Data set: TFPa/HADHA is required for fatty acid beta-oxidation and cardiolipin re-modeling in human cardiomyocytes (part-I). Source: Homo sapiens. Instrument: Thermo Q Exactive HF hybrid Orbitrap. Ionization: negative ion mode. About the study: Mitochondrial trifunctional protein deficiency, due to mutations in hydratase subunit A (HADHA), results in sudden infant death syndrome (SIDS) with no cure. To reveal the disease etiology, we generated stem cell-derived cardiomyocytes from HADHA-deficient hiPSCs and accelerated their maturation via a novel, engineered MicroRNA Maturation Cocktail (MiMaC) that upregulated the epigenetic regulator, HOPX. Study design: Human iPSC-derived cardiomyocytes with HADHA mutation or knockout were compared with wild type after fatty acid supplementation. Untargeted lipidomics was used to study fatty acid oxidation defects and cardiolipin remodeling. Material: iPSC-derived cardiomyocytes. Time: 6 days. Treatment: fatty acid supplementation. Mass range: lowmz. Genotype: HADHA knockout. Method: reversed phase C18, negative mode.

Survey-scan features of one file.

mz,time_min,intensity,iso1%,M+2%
212.100,1.38,1.3e5,-,-
381.263,1.38,1.3e5,-,-
212.020,1.38,5.3e5,-,-
478.331,1.38,2.5e5,16,37
478.294,1.38,1.8e5,-,-
116.933,1.39,1.6e5,-,-
489.278,1.39,1.2e5,-,-
121.040,1.40,2.1e5,-,-
212.014,1.40,1.9e5,-,-
460.320,1.41,2.0e5,34,-
528.309,1.41,1.4e5,-,-
424.343,1.42,9.1e5,29,-
552.352,1.42,3.7e5,38,-
566.368,1.42,3.1e5,39,-
440.375,1.42,2.8e5,35,-
305.249,1.42,2.2e5,15,-
568.347,1.42,1.8e5,42,-
538.336,1.42,1.6e5,-,-
363.252,1.42,1.4e5,-,-
327.254,1.42,1.4e5,-,-
133.040,1.42,1.3e5,-,-
188.092,1.42,1.2e5,-,-
380.353,1.43,2.1e5,32,-
212.130,1.44,7.4e5,-,-
122.035,1.44,2.7e5,-,-
106.040,1.44,6.1e5,5,-
542.323,1.44,1.6e5,-,-
489.260,1.45,5.6e5,37,-
254.221,1.45,1.3e5,-,-
186.113,1.46,7.0e5,10,-
118.040,1.46,5.8e5,-,-
171.102,1.46,2.2e5,-,-
215.883,1.47,1.2e5,-,-
253.217,1.47,4.4e5,-,-
143.915,1.48,4.8e5,-,-
119.946,1.48,3.1e5,-,-
301.160,1.49,9.2e5,24,-
580.363,1.49,3.9e5,31,-
478.294,1.49,4.6e5,31,-
305.249,1.50,2.2e5,9,-
